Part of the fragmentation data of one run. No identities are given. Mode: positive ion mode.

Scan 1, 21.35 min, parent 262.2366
214.217/100
84.962/86
199.110/64
226.206/51
187.099/47
57.072/34
60.045/18
55.937/17
113.963/12
57.938/9

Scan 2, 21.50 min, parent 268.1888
185.881/100
250.180/82
157.895/79
167.876/70
136.063/70
156.891/61
118.918/56
250.168/52
180.979/44
105.038/39
84.962/35
144.913/33
208.918/31
180.930/29

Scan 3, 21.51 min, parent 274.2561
201.046/100
77.038/12
173.052/10
183.032/6
171.036/6
128.059/5
141.064/5
214.911/4
206.824/4
233.069/3

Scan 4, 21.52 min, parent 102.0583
58.068/100
60.988/20
74.094/19
61.026/9

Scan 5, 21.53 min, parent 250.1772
250.180/100
162.912/18
149.910/17
118.918/15
100.928/5

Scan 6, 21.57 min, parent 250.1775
250.175/100
188.906/28
208.909/21
84.961/8
96.941/6
149.907/6
100.930/5
208.917/4
148.105/4
144.915/4
132.906/3
164.924/2

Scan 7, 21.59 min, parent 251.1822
98.983/100
251.179/66
59.053/55
80.972/52
84.960/36
191.929/35
148.076/31
206.986/27
91.056/18
150.913/15
132.903/15
56.969/5

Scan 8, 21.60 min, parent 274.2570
201.046/100
173.049/17
77.040/9
158.889/6
186.980/5
246.118/4
176.152/3
188.899/3
180.080/3
171.039/3

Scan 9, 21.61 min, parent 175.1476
92.903/100
133.926/66
55.936/35
57.937/23
105.067/15
92.894/14
53.942/14
79.051/13
74.930/12
128.065/5
84.959/4
71.958/4

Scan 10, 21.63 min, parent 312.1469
266.147/100
266.128/93
207.029/46
264.126/34
210.122/27
198.861/26
228.118/21
208.023/20
192.864/19
264.134/15
208.087/13
84.959/7
141.956/5
73.050/4

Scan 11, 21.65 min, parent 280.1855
149.023/100
150.027/90
202.049/23
121.029/10
201.044/8
122.032/6
94.040/6
65.040/5
184.041/5
57.072/4
66.046/4
93.032/4

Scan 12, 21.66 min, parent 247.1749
157.053/100
124.093/79
98.977/65
124.985/35
113.027/30
111.011/30
152.985/28
56.966/28
143.861/27
117.070/25
112.993/24
159.932/22
84.964/21
191.111/16

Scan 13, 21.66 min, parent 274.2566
201.046/100
173.053/12
183.036/7
133.017/7
77.040/6
148.971/6
72.939/5
171.026/4
171.042/4
229.200/4
274.256/4
203.061/4
212.178/3
84.960/3

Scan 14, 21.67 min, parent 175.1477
92.902/100
91.058/22
129.065/14
57.937/13
133.925/11
70.942/10
67.057/7
116.977/7
79.056/6
81.073/6
74.931/5
65.041/5
55.057/5
53.939/4

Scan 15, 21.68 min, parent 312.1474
266.146/100
264.128/29
208.098/17
210.108/17
236.117/16
238.113/13
271.269/12
248.126/12
236.145/11
180.066/10
178.902/9
270.910/8
244.105/7
191.996/6

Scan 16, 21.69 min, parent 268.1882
250.177/100
136.061/12
226.891/11
53.041/5

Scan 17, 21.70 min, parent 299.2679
250.986/100
267.018/66
72.082/51
283.046/50
283.055/48
281.055/42
209.028/23
205.007/18
207.027/12
192.992/11
283.032/7
73.046/5
67.057/5
57.071/5

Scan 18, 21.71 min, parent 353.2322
266.146/100
312.152/82
220.099/19
205.070/18
145.021/15
170.922/13
56.966/12
143.854/11
123.011/11
244.102/5
229.022/5
93.075/3

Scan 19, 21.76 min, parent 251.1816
251.182/100
168.913/15
98.986/13
59.051/10
179.083/9
149.010/8
177.094/7
132.909/6
57.041/5
55.936/5
132.900/5
159.006/4
151.043/4
56.972/4

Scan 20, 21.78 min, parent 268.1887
250.181/100
250.162/29
77.040/7
136.066/5

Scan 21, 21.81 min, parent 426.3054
101.060/100
409.277/50
175.131/37
366.196/18
217.152/14
266.127/11
159.102/10
84.961/9
275.175/8
250.169/7
59.051/7
126.969/5
286.932/4

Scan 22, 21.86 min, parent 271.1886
169.097/100
155.965/90
67.056/87
84.961/80
252.899/76
100.934/72
69.072/72
57.073/62
252.915/61
109.106/60
224.922/58
55.960/58
72.087/41
193.162/40

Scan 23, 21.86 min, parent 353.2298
266.143/100
210.119/52
312.153/49
312.136/29
126.063/22
282.168/22
238.097/20
208.099/19
181.129/18
108.045/17
242.882/15
201.871/14
140.911/8
59.053/8

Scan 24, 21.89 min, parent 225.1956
192.997/100
209.027/96
166.980/20
164.966/12
190.994/11
162.949/9
133.016/7
105.039/7
191.022/7
190.978/6
84.960/5
75.047/5
162.956/5
135.018/5

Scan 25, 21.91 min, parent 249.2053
231.140/100
156.889/94
84.964/61
59.052/56
77.038/54
93.071/54
99.100/49
55.938/46
133.064/39
161.093/38
91.053/38
189.016/36
128.949/34
98.977/34

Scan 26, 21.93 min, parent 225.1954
209.029/100
192.997/68
225.195/14
164.965/12
191.016/8
73.048/8
166.980/7
195.096/7
120.992/7
118.997/5
105.032/4
75.048/4
165.064/4
192.004/3

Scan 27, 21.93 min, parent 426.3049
101.058/100
409.271/14
409.282/13
59.052/10
159.104/10
380.152/9
199.090/9
117.096/7
156.888/4

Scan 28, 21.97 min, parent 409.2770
217.043/100
261.041/82
101.059/31
186.922/31
363.115/22
84.963/5

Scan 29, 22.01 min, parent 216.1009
198.111/100
126.088/50
71.054/33
70.068/21
56.969/14
84.079/12
70.071/11
154.095/8
133.922/7
55.942/7
55.056/7
81.069/6
77.036/6
68.052/5

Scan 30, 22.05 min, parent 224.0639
192.000/100
208.034/77
190.997/14
190.027/12
162.972/10
134.013/10
207.027/9
163.962/9
118.920/6
176.973/6
75.028/5
165.976/5
164.983/5
149.956/5

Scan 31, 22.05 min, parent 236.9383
165.903/100
149.900/90
132.904/43
195.915/41
167.920/38
133.912/21
131.007/13
221.078/11
55.942/8
98.976/7
84.958/5

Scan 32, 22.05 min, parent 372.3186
268.000/100
251.968/52
266.999/45
356.070/37
73.048/31
266.015/21
282.047/17
249.993/14
133.014/13
74.048/12
129.059/11
193.994/11
248.987/9
250.962/8

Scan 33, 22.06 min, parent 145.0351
62.984/100
99.046/44
104.009/44
71.051/17
60.989/17
62.930/14
53.040/13
103.955/9
84.964/8

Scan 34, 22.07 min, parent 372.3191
268.002/100
251.966/62
266.995/44
356.067/42
73.047/33
282.052/17
74.049/15
250.966/13
266.012/12
223.937/12
249.983/11
286.012/9
267.015/9
355.103/9

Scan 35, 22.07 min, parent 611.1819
356.070/100
355.073/78
400.980/34
281.049/24
268.001/15
267.001/15
73.052/11
490.060/10
416.028/10
221.089/9
282.050/8
250.967/7
222.094/7
402.004/6

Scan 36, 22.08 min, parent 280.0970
149.024/100
150.027/94
202.046/33
280.094/32
121.034/16
65.041/7
156.888/7
174.054/6
201.049/6
122.033/6
93.036/5
201.891/4
201.037/4
120.906/3

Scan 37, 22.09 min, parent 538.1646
283.055/100
282.057/58
281.061/58
267.024/56
222.093/51
281.037/48
328.967/38
250.990/36
417.013/31
521.150/26
505.109/26
343.015/21
265.016/19
73.046/7

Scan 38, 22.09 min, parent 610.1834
355.074/100
610.186/54
266.998/32
281.050/32
221.085/30
400.976/30
326.957/18
265.023/13
415.040/9
577.126/9
281.062/7
250.958/4
489.051/4
371.094/3

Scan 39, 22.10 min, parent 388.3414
267.000/100
355.069/98
250.966/37
73.049/27
371.109/13
222.939/12
281.053/12
129.055/12
248.987/12
285.011/9
265.015/8
147.064/7
178.964/6
149.044/6

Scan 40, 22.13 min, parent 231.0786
84.962/100
156.887/98
112.900/55
55.938/42
129.056/39
213.082/38
91.052/33
56.969/33
55.058/29
105.072/27
203.115/25
73.948/22
72.936/22
72.942/22

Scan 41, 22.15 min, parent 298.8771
283.049/100
250.992/46
190.998/19
194.978/9
72.081/9
267.022/6

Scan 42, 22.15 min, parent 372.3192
268.003/100
251.970/52
356.070/46
250.970/34
266.999/34
73.048/31
282.051/26
281.045/18
266.019/14
74.050/12
191.994/12
248.986/9
129.056/9
249.988/7

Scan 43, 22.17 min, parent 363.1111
217.053/100
261.039/43
235.057/24
267.114/16
144.999/15
251.040/14
56.967/10
113.027/8
173.043/7
57.073/6
160.997/5

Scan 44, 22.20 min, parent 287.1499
84.964/100
204.881/76
204.896/57
209.879/54
111.115/36
111.002/34
171.851/31
72.936/30
174.955/28
156.090/27
204.910/23
113.057/23
185.865/22
171.861/21

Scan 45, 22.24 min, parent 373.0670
268.996/100
357.075/59
252.964/56
73.048/37
267.002/32
250.968/24
283.055/17
267.997/16
287.010/16
250.988/12
224.927/11
281.048/7
135.008/7
133.013/6

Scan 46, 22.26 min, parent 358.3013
341.094/100
165.074/12
152.062/11
316.800/10
167.080/9
298.164/7
166.074/6
224.939/6
247.063/5
115.042/4
98.980/4
91.057/4
160.990/4
87.043/4

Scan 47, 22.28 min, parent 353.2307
353.231/100
244.924/6
143.886/3
323.105/3

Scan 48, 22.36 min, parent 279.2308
149.024/100
201.047/13
121.029/9
65.041/4
93.035/3

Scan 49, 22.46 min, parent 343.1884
101.025/100
266.141/40
243.085/38
73.031/24
343.184/23
84.963/17
57.076/14
57.070/9
98.988/6

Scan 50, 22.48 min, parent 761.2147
761.219/100
283.052/39
281.058/39
221.083/25
431.097/22
743.422/19
327.979/19
284.048/18
506.126/16
357.058/13
356.075/13
326.992/13
225.051/11
355.069/10

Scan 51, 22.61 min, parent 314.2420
281.051/100
91.056/54
169.025/38
296.228/38
214.918/32
84.961/27
203.004/21
200.856/21
67.058/18
56.971/5

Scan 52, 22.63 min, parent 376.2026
376.203/100
331.186/27
286.129/25
314.178/15
344.171/13
326.165/13
293.839/10
254.965/9
232.089/9
214.925/8
315.170/7
315.188/7
271.996/7
259.128/7

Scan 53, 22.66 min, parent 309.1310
105.063/100
59.050/94
115.861/79
84.961/67
111.043/26

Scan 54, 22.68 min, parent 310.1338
149.025/100
101.062/55
98.979/29
84.963/23
91.055/14
100.073/5

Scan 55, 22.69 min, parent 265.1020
98.974/100
68.968/72
206.091/71
149.023/57
110.976/52
84.963/48
149.018/42
200.868/35
182.894/33
100.080/28
112.996/26
192.005/26
170.992/24
167.063/24

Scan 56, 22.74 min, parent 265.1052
100.078/100
98.976/83
170.998/76
72.046/74
204.994/70
84.960/68
130.887/56
208.031/52
110.977/52
149.024/48
196.964/48
182.913/46
223.975/42
223.932/40

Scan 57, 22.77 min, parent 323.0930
323.092/100
160.986/18
84.962/10
130.996/8
240.857/8
105.031/5
192.913/3
98.981/2

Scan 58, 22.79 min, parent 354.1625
354.166/100
219.173/35
184.110/28
253.861/14
182.979/14
266.850/11
136.057/11
59.052/9
103.078/5
74.934/4

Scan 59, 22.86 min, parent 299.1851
283.050/100
250.987/62
267.019/56
192.999/13
209.037/11
234.980/10
73.047/10
207.027/10
191.005/9
81.074/9
248.997/8
135.013/8
55.055/7
190.993/7

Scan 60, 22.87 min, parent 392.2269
149.022/100
150.026/55
113.059/12
359.056/9
167.035/6
121.028/6
57.074/4
71.086/4
140.919/3
168.035/3

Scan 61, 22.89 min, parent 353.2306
353.232/100
335.243/7
249.085/6
206.871/5
335.214/5
169.008/5
335.202/3

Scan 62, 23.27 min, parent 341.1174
152.062/100
229.042/59
165.069/59
247.051/44
265.062/30
91.055/29
215.027/28
167.084/21
182.072/16
181.068/16
228.088/15
228.097/15
168.058/13
210.994/12

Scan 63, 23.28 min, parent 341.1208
152.064/100
165.071/68
229.039/59
247.045/55
247.055/42
167.087/40
91.057/35
265.064/34
228.096/28
251.046/26
233.039/18
210.998/14
341.124/13
181.062/13

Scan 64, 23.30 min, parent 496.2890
299.199/100
255.211/70
317.202/59
317.218/53
299.214/36
271.197/32
243.214/16
197.127/15
159.122/13
133.094/12
95.087/10
123.120/8
149.058/4

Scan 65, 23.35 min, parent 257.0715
174.858/100
74.940/28
167.946/28
115.961/26
81.073/22
84.963/20
134.065/19
134.089/19
55.936/14
126.945/12
102.946/11
98.099/8
97.970/5

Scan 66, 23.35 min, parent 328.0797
328.084/100
153.069/44
221.085/39
98.981/30
80.973/20
207.037/20
73.050/14
78.043/10
196.850/8
229.108/4
152.057/3
128.895/3
105.039/3

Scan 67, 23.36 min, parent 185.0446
98.960/100
57.937/77
84.961/29
58.944/25
85.945/16
99.970/16
71.952/15
126.969/15
70.066/11
55.062/10
53.942/10
69.073/10
167.079/9
143.961/9

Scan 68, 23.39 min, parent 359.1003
359.099/100
342.101/14
331.075/11
258.891/5
174.955/5
299.827/4
214.921/4
127.003/3
342.084/3
341.057/3
341.081/2
174.885/2
295.032/2
259.782/2

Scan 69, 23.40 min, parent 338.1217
264.083/100
207.085/31
292.079/26
338.122/26
293.109/23
206.082/23
263.086/18
217.070/9
201.043/8
235.086/7
181.081/6
205.079/6
293.091/5
168.072/5

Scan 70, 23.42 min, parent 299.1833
283.048/100
250.986/59
267.018/54
299.184/51
192.998/16
207.028/14
281.049/14
191.002/13
209.033/13
73.048/7
248.988/7
239.882/6
84.960/6
191.996/6

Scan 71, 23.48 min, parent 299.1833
283.049/100
299.184/69
267.018/49
250.985/45
209.031/17
192.997/14
207.012/11
205.012/11
281.049/9
73.047/9
156.887/7
190.996/6
176.984/6
181.004/4

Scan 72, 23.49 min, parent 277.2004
171.136/100
84.960/82
235.168/78
127.859/47
55.938/39
194.938/38
149.910/31
56.968/30
175.074/28
156.888/26
149.019/26
215.084/25
140.913/20
128.885/19

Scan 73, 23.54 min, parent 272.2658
156.887/100
84.960/65
230.886/40
112.902/22
186.909/16
226.089/16
212.064/15
184.101/14
230.134/12
254.246/9
165.896/8
69.073/8
72.943/8
209.051/8

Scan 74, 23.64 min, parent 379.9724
102.124/100
250.175/87
118.994/84
68.999/82
249.956/78
260.858/71
230.913/67
305.092/58
168.074/57
251.041/52
56.964/50
215.889/48
320.833/39
297.971/38

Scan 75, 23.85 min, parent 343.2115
101.024/100
128.009/42
212.984/36
228.983/30
239.137/23
119.030/22
57.072/15
55.020/15
167.078/13
73.035/13
71.084/13
69.075/12
139.891/12
133.907/11

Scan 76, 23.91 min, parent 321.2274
171.139/100
159.850/10
149.018/8
182.932/6
262.854/5
190.997/5
207.017/5
207.032/5
57.073/5
140.913/4
243.894/4
220.940/4
202.894/4
196.940/4

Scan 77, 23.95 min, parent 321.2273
171.137/100
149.021/40
84.961/14
128.866/13
262.857/13
257.129/12
184.942/11
158.892/10
207.033/8
143.862/7
238.834/6
228.984/6
57.070/6
172.864/5

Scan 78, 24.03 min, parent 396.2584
221.958/100
101.060/86
278.020/24
149.029/21
309.186/19
105.034/13
193.962/13
260.852/12
160.962/9
278.045/9
149.975/9
131.964/8
140.915/6
287.984/6

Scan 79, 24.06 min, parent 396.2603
278.024/100
221.964/75
101.063/73
295.194/58
221.949/33
149.030/32
84.962/31
309.157/26
131.960/26
275.182/25
101.056/24
163.955/24
237.992/23
105.034/23

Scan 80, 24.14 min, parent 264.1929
207.028/100
190.995/89
193.023/40
204.878/29
223.063/27
152.068/20
91.057/16
143.854/15
105.035/13
162.970/10
98.977/8
84.967/8
246.188/6
225.040/6

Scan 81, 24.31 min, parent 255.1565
168.004/100
84.965/91
132.902/83
113.964/59
165.897/57
140.000/52
55.938/41
75.944/38
72.943/38
149.908/34
161.093/28
67.056/18
56.969/8

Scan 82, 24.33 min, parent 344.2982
241.235/100
240.232/36
327.077/30
215.025/8
152.062/5
98.985/4

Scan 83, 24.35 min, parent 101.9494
58.068/100
60.989/45
74.098/30
72.083/12
72.939/10
59.052/7
55.056/6
55.935/5
60.048/5
61.929/4
59.060/3

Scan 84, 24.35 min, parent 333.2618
279.229/100
81.073/41
296.940/29
250.859/26
98.983/25
147.114/20
107.086/17
160.988/16
155.084/16
111.077/13
93.069/8
135.114/7
133.102/5
57.075/3

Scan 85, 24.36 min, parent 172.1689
72.938/100
71.930/67
89.941/38
55.939/31
112.952/24
57.072/21
84.966/16
142.065/12
56.969/12
89.910/11
70.072/10
88.078/9
156.082/9
84.084/8

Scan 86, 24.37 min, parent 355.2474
266.997/100
250.970/64
73.050/31
200.848/14
355.245/13
222.937/12
313.917/10
242.116/10
165.065/8
196.079/8
192.984/8
167.084/7
243.053/7
178.955/6

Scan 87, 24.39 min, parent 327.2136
98.985/100
152.062/43
215.024/33
251.044/23
228.091/18
168.056/17
327.215/17
233.032/16
153.070/14
77.041/13
174.991/12
80.975/11
151.058/11
227.087/6

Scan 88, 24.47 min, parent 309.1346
294.112/100
279.086/44
309.138/34
236.071/20
274.187/15
84.960/13
180.086/12
264.065/12
59.053/10
98.976/9
206.102/7
251.089/7
151.038/7
222.857/7

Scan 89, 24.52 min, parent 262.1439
246.111/100
262.140/96
187.097/55
72.938/42
145.078/35
160.082/32
203.118/31
247.115/29
84.961/25
55.938/25
206.078/21
186.088/20
172.077/19
156.891/18

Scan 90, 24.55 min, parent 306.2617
73.066/100
55.056/26
84.963/20
171.137/20
57.070/14
145.116/13
110.973/12
204.891/9
172.862/9
144.976/8
98.986/7
202.884/7
201.886/7
130.891/6

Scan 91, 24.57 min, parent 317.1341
317.134/100
156.891/26
84.961/24
256.918/16
143.861/16
128.965/15
216.861/15
207.032/15
67.055/11
148.910/8
56.967/8
126.979/8
272.111/6
144.883/4

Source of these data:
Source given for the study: vinegar
Mass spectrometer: Agilent 5977B,  TripleTOF5600
This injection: material: commercial vinegar
Data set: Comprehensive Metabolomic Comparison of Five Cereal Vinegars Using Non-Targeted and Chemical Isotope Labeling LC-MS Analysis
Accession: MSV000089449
